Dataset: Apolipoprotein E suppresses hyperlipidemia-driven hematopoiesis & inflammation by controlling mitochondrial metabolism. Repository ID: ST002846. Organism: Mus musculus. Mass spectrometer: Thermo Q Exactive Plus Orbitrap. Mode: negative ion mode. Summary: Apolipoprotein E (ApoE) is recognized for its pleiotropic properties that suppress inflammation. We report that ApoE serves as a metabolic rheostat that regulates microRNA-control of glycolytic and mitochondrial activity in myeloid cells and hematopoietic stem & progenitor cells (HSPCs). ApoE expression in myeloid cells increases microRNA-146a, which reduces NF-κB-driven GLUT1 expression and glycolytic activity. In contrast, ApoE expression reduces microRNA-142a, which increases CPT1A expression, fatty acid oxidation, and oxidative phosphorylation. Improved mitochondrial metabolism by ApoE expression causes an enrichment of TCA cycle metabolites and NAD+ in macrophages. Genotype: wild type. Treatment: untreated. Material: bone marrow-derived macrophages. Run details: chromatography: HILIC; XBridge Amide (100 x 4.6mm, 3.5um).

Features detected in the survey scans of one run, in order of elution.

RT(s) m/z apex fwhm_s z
159 498.931 1.3e7 12 1
160 398.938 1.4e6 12 1
164 89.025 2.8e6 10 -
164 130.088 2.3e6 10 -
166 512.961 3.2e6 8 1
167 412.967 7.1e6 8 1
167 473.283 4.0e6 8 1
167 307.195 3.0e6 10 1
167 226.995 2.4e6 12 1
167 368.978 2.1e6 8 1
167 421.227 2.0e6 8 1
169 293.180 6.5e6 10 1
169 315.011 2.7e6 12 1
169 337.206 1.5e6 10 1
171 279.164 1.9e6 12 1
172 265.148 1.5e7 13 1
172 309.175 1.6e6 16 1
174 695.317 9.8e6 10 1
174 313.079 7.9e6 13 -
174 867.526 3.2e6 11 1
174 339.201 3.1e6 13 1
174 865.511 3.1e6 11 1
174 250.145 2.2e6 10 1
174 869.541 1.9e6 11 1
174 314.078 1.6e6 13 -
176 239.060 1.3e7 13 1
176 165.041 6.6e6 15 1
176 819.524 2.4e6 11 1
176 841.511 2.2e6 11 1
176 223.029 1.8e6 11 -
176 240.059 1.7e6 11 1
176 843.526 1.7e6 11 1
177 325.185 1.3e7 11 1
177 259.119 1.5e6 18 1
177 547.293 1.5e6 8 1
179 311.169 1.8e7 11 1
179 298.130 1.8e7 11 1
179 343.171 7.6e6 8 1
179 388.156 3.7e6 11 1
179 219.176 2.5e6 11 1
179 653.305 1.5e6 16 1
180 297.154 1.1e7 8 1
180 233.155 3.6e6 8 1
180 361.134 3.3e6 8 1
180 273.128 2.3e6 10 2
180 294.066 1.9e6 13 1
180 686.426 1.4e6 7 -
182 434.267 4.9e7 11 1
182 374.246 2.0e7 11 1
182 187.007 5.1e6 10 1
182 417.323 2.8e6 8 1
182 365.141 2.4e6 10 1
182 61.988 2.0e6 10 -
182 512.241 1.5e6 8 1
182 168.990 1.5e6 13 -
184 200.057 1.0e7 11 1
184 389.292 3.9e6 8 1
184 410.223 2.9e6 11 1
184 415.308 2.2e6 11 1
184 239.166 1.7e6 13 -
184 277.145 1.6e6 10 1
184 188.987 1.4e6 13 -
185 134.895 2.0e7 11 -
185 136.892 6.3e6 10 -
185 211.134 4.3e6 10 -
185 225.150 4.0e6 10 1
185 135.895 2.3e6 11 -
185 296.045 2.2e6 10 1
187 311.296 1.7e6 10 1
189 270.026 1.4e7 11 1
189 327.234 1.1e7 8 1
189 329.249 7.9e6 8 1
189 331.265 4.1e6 8 1
189 289.130 2.9e6 10 1
189 229.145 2.0e6 15 1
189 658.520 1.8e6 7 1
189 309.281 1.6e6 10 1
189 365.268 1.6e6 8 1
189 567.538 1.4e6 7 -
190 283.265 1.7e8 10 1
190 445.201 7.8e7 8 1
190 281.249 4.7e7 8 1
190 421.156 3.1e7 8 1
190 445.188 1.1e7 10 1
190 303.233 9.2e6 10 1
190 343.286 3.4e6 10 1
190 379.253 2.9e6 10 1
190 669.455 2.3e6 7 1
190 182.010 1.8e6 10 -
190 255.161 1.8e6 10 -
190 428.186 1.7e6 8 -
190 381.242 1.6e6 8 -
190 305.249 1.6e6 8 1
190 287.106 1.5e6 10 -
192 239.129 8.6e7 10 1
192 279.233 1.7e7 8 1
192 195.139 8.0e6 10 1
192 269.249 5.6e6 8 1
192 627.334 2.7e6 7 -
192 641.425 2.6e6 7 1
192 431.185 2.2e6 8 1
192 625.319 1.9e6 8 -
192 539.505 1.9e6 8 1
192 154.064 1.5e6 11 -
192 182.021 1.4e6 10 -
194 255.233 2.8e8 8 1
194 241.145 1.2e8 11 1
194 197.155 2.2e7 11 1
194 483.297 8.0e6 8 1
194 315.255 6.5e6 8 1
194 346.178 4.6e6 8 1
194 351.222 3.5e6 8 1
194 511.474 2.5e6 8 1
194 353.211 2.3e6 8 1
194 267.233 2.1e6 8 1
194 337.237 1.6e6 11 -
194 369.981 1.6e6 8 -
195 257.140 2.5e7 11 1
195 241.218 1.2e7 10 1
195 253.218 7.9e6 10 1
195 301.203 5.2e6 8 1
195 499.292 2.3e6 8 1
195 165.041 1.6e6 10 -
195 255.247 1.6e6 8 -
197 249.153 6.2e6 11 1
197 60.017 5.5e6 61 -
197 245.140 4.6e6 10 1
198 227.202 2.6e7 10 1
198 255.124 1.1e7 15 1
198 183.139 1.0e7 10 1
198 297.244 7.6e6 10 1
198 211.134 5.7e6 10 1
198 138.020 2.4e6 8 -
198 461.182 1.9e6 8 1
200 213.186 2.5e7 10 1
200 169.087 1.5e6 18 -
202 362.173 2.1e7 8 1
202 151.040 3.0e6 10 1
202 235.138 2.5e6 12 -
202 283.228 1.9e6 10 1
203 199.134 1.2e7 10 1
203 141.017 1.0e7 20 -
203 295.156 8.6e6 8 1
203 121.030 4.2e6 10 1
203 215.129 3.2e6 16 1
203 378.168 2.3e6 10 -
203 155.072 2.0e6 15 -
203 129.056 1.8e6 13 -
205 199.171 5.9e7 8 1
205 299.260 6.2e6 8 1
205 277.145 4.9e6 8 1
205 112.986 4.4e6 10 -
207 269.213 1.8e7 10 1
207 249.150 1.8e6 7 -
207 371.061 1.5e6 7 -
208 185.155 3.1e7 8 1
208 126.905 8.0e6 8 -
208 271.119 1.4e6 13 1
210 255.197 1.0e7 8 1
210 285.244 1.6e6 10 1
210 257.176 1.6e6 16 -
210 253.124 1.6e6 8 -
212 185.119 1.9e7 8 1
212 273.135 4.5e6 10 1
213 213.114 3.1e6 13 1
215 171.139 3.7e7 7 1
215 271.228 1.1e7 8 1
217 241.181 1.2e7 10 1
217 269.140 8.5e6 8 1
217 309.171 8.2e6 10 1
217 199.098 6.8e6 10 1
217 243.160 2.8e6 10 1
218 293.176 1.1e7 8 1
218 748.536 2.7e6 8 1
220 257.213 7.5e6 10 1
220 239.033 4.3e6 8 -
220 722.518 3.6e6 10 1
221 157.124 1.1e8 7 1
221 447.135 1.8e7 7 1
221 227.166 1.8e7 7 1
221 229.145 5.1e6 15 1
221 130.088 3.3e6 69 -
221 301.052 2.7e6 8 -
221 289.166 1.8e6 13 1
221 449.152 1.7e6 8 -
223 145.087 1.2e7 8 1
223 273.171 1.1e7 8 1
223 159.067 9.8e6 20 1
223 243.197 6.7e6 10 1
223 187.098 6.4e6 17 1
223 115.077 5.5e6 7 1
223 273.098 3.3e6 8 -
223 185.082 2.4e6 10 -
225 213.150 1.6e7 8 1
225 215.129 4.2e6 10 1
225 283.192 3.0e6 10 1
225 267.161 1.6e6 8 -
225 174.023 1.6e6 5 -
225 171.013 1.5e6 7 -
225 269.176 1.5e6 10 1
